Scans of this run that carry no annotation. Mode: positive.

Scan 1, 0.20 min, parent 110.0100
105.0033; 100 / 86.9927; 70 / 100.0243; 67 / 68.9825; 45 / 82.0139; 26 / 106.0040; 8 / 87.9934; 5 / 101.0250; 5 / 69.9831; 3 / 68.0498; 2

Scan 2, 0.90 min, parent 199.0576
74.0967; 100 / 100.0756; 33 / 199.0576; 13 / 84.9600; 8 / 72.0447; 7

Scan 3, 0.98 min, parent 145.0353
122.0192; 100 / 84.9597; 15 / 121.9660; 13 / 97.0076; 7 / 126.9557; 6 / 118.0652; 5 / 118.9675; 5 / 145.0351; 3 / 98.0602; 3 / 104.0091; 2

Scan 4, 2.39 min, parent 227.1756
227.1756; 100 / 203.9379; 14 / 186.1155; 4 / 213.9875; 3 / 192.9011; 3 / 55.0489; 3

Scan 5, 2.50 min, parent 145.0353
122.0192; 100 / 84.9597; 13 / 117.0701; 6 / 97.0077; 6 / 121.9661; 5 / 104.0087; 4 / 78.9970; 3 / 72.0809; 2 / 126.9548; 1 / 145.0350; 1

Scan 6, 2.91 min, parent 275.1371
248.1253; 100 / 275.1380; 80 / 211.9756; 10 / 257.1155; 8 / 75.0869; 7 / 249.1281; 7 / 201.0914; 6 / 88.0978; 6 / 55.9636; 5

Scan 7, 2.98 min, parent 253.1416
253.1414; 100 / 153.1388; 82 / 170.1652; 33 / 136.1125; 15

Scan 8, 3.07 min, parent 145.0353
122.0192; 100 / 84.9598; 13 / 117.0699; 11 / 121.9660; 7 / 97.0076; 6 / 104.0085; 5 / 145.0352; 3 / 102.9703; 1 / 60.9868; 1 / 140.0300; 1

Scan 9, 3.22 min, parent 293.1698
293.1698; 100 / 129.0547; 9 / 137.0461; 8 / 108.8483; 6

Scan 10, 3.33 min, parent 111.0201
88.0043; 100 / 70.9421; 70 / 70.9581; 41 / 97.0095; 36 / 87.0042; 31 / 88.9524; 27 / 89.0020; 25 / 69.9343; 21 / 55.0547; 17 / 88.9686; 8

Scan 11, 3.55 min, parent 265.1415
265.1403; 100 / 224.1282; 32 / 197.0122; 8 / 205.0851; 8 / 174.9468; 7 / 237.2677; 7 / 92.9515; 7 / 119.8458; 6 / 93.0076; 6 / 66.9609; 6

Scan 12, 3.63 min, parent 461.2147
461.2157; 100 / 323.0491; 4 / 311.7063; 4 / 401.0720; 3 / 76.0226; 3

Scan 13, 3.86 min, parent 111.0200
88.0043; 100 / 97.0096; 36 / 89.0019; 23 / 70.9421; 21 / 87.0041; 15 / 70.9583; 13 / 98.0073; 8 / 88.9524; 6 / 88.9685; 6 / 55.0547; 6

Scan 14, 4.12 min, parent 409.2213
409.2193; 100 / 279.1201; 48 / 82.9219; 8 / 314.2591; 7

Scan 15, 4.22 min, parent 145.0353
122.0193; 100 / 121.9662; 19 / 84.9599; 9 / 117.0698; 5 / 97.0078; 5 / 104.0086; 5 / 118.9677; 4 / 62.9295; 4 / 145.0351; 3 / 103.9557; 3

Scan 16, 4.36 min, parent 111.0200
88.0043; 100 / 97.0096; 36 / 89.0020; 23 / 98.0073; 9 / 70.9581; 9 / 87.0042; 8 / 70.9421; 5 / 88.9685; 3 / 78.9991; 3 / 69.9344; 3

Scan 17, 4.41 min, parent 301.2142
301.2156; 100 / 237.9079; 17 / 157.1014; 15 / 199.1116; 14 / 131.0858; 14 / 171.1174; 12 / 185.0972; 12 / 173.1330; 12 / 143.0854; 11 / 129.0695; 10

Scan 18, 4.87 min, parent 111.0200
88.0044; 100 / 97.0096; 34 / 89.0020; 23 / 87.0042; 15 / 98.0073; 8 / 70.9582; 7 / 70.9422; 7 / 78.9991; 3 / 77.9990; 3 / 88.9525; 2

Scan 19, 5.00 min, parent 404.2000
344.1837; 100 / 404.2052; 66 / 345.1869; 11 / 284.1622; 5 / 178.1596; 5 / 220.1703; 4 / 267.0007; 3 / 59.9018; 2 / 87.9216; 2

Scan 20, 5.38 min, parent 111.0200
88.0043; 100 / 97.0096; 31 / 89.0020; 23 / 87.0042; 15 / 98.0073; 8 / 70.9421; 5 / 70.9582; 5 / 78.9991; 5 / 77.9989; 4 / 88.9525; 2

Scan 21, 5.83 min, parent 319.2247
319.2240; 100 / 236.8032; 5 / 176.9093; 4 / 140.8810; 4 / 117.0700; 3

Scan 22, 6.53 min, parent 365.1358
365.1358; 100 / 99.0451; 2 / 64.9735; 2 / 110.0120; 2

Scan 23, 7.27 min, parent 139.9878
116.9719; 100 / 57.9352; 17 / 98.9613; 10 / 74.0967; 7 / 139.9878; 5 / 56.9652; 2 / 72.9374; 2 / 117.9756; 1 / 75.9452; 1

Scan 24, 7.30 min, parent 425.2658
425.2655; 100 / 184.0731; 6 / 365.1933; 4 / 59.0496; 3 / 194.0829; 3 / 269.2462; 3 / 177.1205; 3 / 88.9956; 3

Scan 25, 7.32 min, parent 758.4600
184.0732; 100 / 86.0967; 50 / 575.3949; 11 / 699.3853; 6 / 185.0756; 6 / 180.0831; 6 / 251.0042; 6 / 526.3504; 5 / 157.8470; 5 / 64.0415; 5

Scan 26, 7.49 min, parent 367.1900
303.1465; 100 / 174.9898; 66 / 321.1561; 48 / 189.0055; 46 / 173.0112; 42 / 116.9720; 37 / 158.9955; 28 / 177.0061; 25 / 116.9845; 23 / 181.0517; 22

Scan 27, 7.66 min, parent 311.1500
189.0056; 100 / 174.9897; 58 / 203.0213; 50 / 185.0105; 40 / 131.0001; 34 / 170.9947; 28 / 199.0258; 25 / 143.0002; 24 / 209.0836; 14 / 157.0161; 8

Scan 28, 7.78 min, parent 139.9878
116.9719; 100 / 57.9353; 16 / 98.9613; 10 / 74.0966; 9 / 139.9879; 5 / 72.9374; 1 / 56.9653; 1 / 113.9636; 1 / 126.9672; 1 / 117.9754; 1

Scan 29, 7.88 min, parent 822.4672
184.0734; 100 / 327.2267; 35 / 86.0965; 12 / 88.9975; 10 / 62.9822; 3 / 501.9448; 3 / 731.4342; 3 / 60.0812; 2

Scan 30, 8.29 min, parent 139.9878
116.9718; 100 / 57.9352; 16 / 74.0966; 11 / 98.9613; 10 / 139.9878; 6 / 72.9374; 1 / 113.9638; 1 / 126.9674; 1 / 117.9755; 1

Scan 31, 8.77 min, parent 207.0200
115.9640; 100 / 133.9745; 21 / 184.0015; 12 / 165.9910; 9 / 116.9724; 5 / 156.9906; 4 / 148.0871; 2 / 113.9639; 1 / 165.1137; 1 / 124.0872; 1

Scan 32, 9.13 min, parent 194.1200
194.1170; 100 / 135.0440; 57 / 58.0656; 17 / 148.9769; 10 / 130.9662; 6 / 111.9680; 4 / 152.1187; 3 / 136.0475; 2 / 107.0488; 2 / 136.0865; 2

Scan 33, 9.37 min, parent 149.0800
149.0822; 100 / 108.0554; 5 / 68.0498; 5 / 121.0285; 5 / 110.0837; 4 / 91.9132; 4 / 126.0659; 3 / 107.0603; 3 / 121.0760; 3 / 80.0492; 3

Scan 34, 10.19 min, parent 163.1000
163.0981; 100 / 105.0334; 8 / 122.0713; 7 / 113.9640; 6 / 75.9866; 3

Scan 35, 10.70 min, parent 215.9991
87.9770; 100 / 173.9888; 50 / 91.9133; 7 / 173.0683; 5 / 133.1593; 4

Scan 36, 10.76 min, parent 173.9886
132.0809; 100 / 66.8807; 29 / 87.9776; 28

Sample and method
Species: Mus musculus
Acquired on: Q Exactive
Preparation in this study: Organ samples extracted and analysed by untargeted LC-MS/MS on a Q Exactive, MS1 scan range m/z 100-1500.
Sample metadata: material: heart; sex: female
Title: ABX 3D Mouse Plates 22-28
Accession: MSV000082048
